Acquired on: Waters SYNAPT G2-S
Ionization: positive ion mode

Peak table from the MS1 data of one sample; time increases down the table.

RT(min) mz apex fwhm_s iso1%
17.48 162.092 4.9e2 85 -
17.48 829.664 4.7e2 53 -
17.48 373.063 4.1e2 166 -
17.48 372.100 3.6e2 65 -
17.54 786.596 7.2e2 179 67
17.54 665.456 4.6e2 65 -
17.54 475.002 4.5e2 102 -
17.54 810.735 4.4e2 72 -
17.54 711.207 4.3e2 64 -
17.54 358.043 4.2e2 92 -
17.54 780.240 4.2e2 69 -
17.54 374.341 4.1e2 28 -
17.54 254.975 3.5e2 37 -
17.54 109.102 3.4e2 114 -
17.54 149.096 3.1e2 37 -
17.62 125.071 1.2e3 150 -
17.62 838.761 6.4e2 64 -
17.62 577.124 5.7e2 219 -
17.62 432.280 5.4e2 227 -
17.62 238.180 4.9e2 154 -
17.62 707.123 4.4e2 53 -
17.62 658.506 4.0e2 32 -
17.62 482.403 3.7e2 49 -
17.62 277.191 3.6e2 90 -
17.62 351.099 3.3e2 24 -
17.62 349.329 3.2e2 65 -
17.62 409.184 3.1e2 25 -
17.67 283.048 1.3e3 62 -
17.67 391.339 5.0e2 94 -
17.67 345.990 3.8e2 98 -
17.67 402.357 3.6e2 80 -
17.67 772.614 3.5e2 32 -
17.67 117.092 2.7e2 62 -
17.73 284.025 8.3e2 170 -
17.73 181.134 8.2e2 159 -
17.73 281.185 6.6e2 109 -
17.73 380.294 6.4e2 239 -
17.73 227.200 4.6e2 170 -
17.73 282.207 3.3e2 45 -
17.81 237.195 1.3e3 139 -
17.81 322.212 7.4e2 214 -
17.81 751.520 6.3e2 42 -
17.81 723.518 6.3e2 65 -
17.81 835.733 4.9e2 49 -
17.81 236.200 4.9e2 170 -
17.81 792.702 4.3e2 94 -
17.81 241.235 4.2e2 60 -
17.81 445.119 4.1e2 45 -
17.81 194.118 3.9e2 25 -
17.81 184.170 3.8e2 114 -
17.81 283.263 3.5e2 90 -
17.81 166.108 3.5e2 114 -
17.87 371.226 9.8e2 159 -
17.87 794.720 6.4e2 85 -
17.87 834.748 6.3e2 118 -
17.87 328.963 4.2e2 64 -
17.87 401.236 3.9e2 85 -
17.87 817.665 3.7e2 127 -
17.87 843.689 3.3e2 24 -
17.87 119.086 2.9e2 24 -
17.87 631.115 2.8e2 40 -
17.95 199.180 9.3e2 114 -
17.95 693.177 7.7e2 137 -
17.95 823.759 7.3e2 125 -
17.95 158.154 5.5e2 42 -
17.95 362.369 4.9e2 118 -
17.95 239.175 4.3e2 109 -
17.95 147.065 3.7e2 82 -
18.01 824.763 1.1e3 89 -
18.01 170.137 8.5e2 127 -
18.01 354.283 7.9e2 150 -
18.01 225.198 5.4e2 50 -
18.01 564.357 5.1e2 110 -
18.01 207.148 5.0e2 138 -
18.01 836.774 4.9e2 90 -
18.01 241.271 4.6e2 73 -
18.01 198.990 4.5e2 263 -
18.01 154.123 4.3e2 109 -
18.01 847.746 3.4e2 94 -
18.01 268.996 3.4e2 69 -
18.09 837.220 1.2e3 45 -
18.09 173.079 6.5e2 179 -
18.09 615.174 5.7e2 45 -
18.09 768.707 5.4e2 60 -
18.09 476.304 5.3e2 52 -
18.09 271.153 4.5e2 60 -
18.09 371.326 4.3e2 25 -
18.09 153.103 3.9e2 53 -
18.09 551.506 3.9e2 20 -
18.09 607.391 3.8e2 70 -
18.09 299.159 3.7e2 32 -
18.09 185.166 3.2e2 49 -
18.09 132.056 2.8e2 37 -
18.15 306.306 8.6e2 117 -
18.15 822.749 8.5e2 70 72
18.15 644.492 6.4e2 97 -
18.15 309.220 5.8e2 24 -
18.15 207.185 5.2e2 57 -
18.15 817.657 4.1e2 33 -
18.15 537.485 4.1e2 37 -
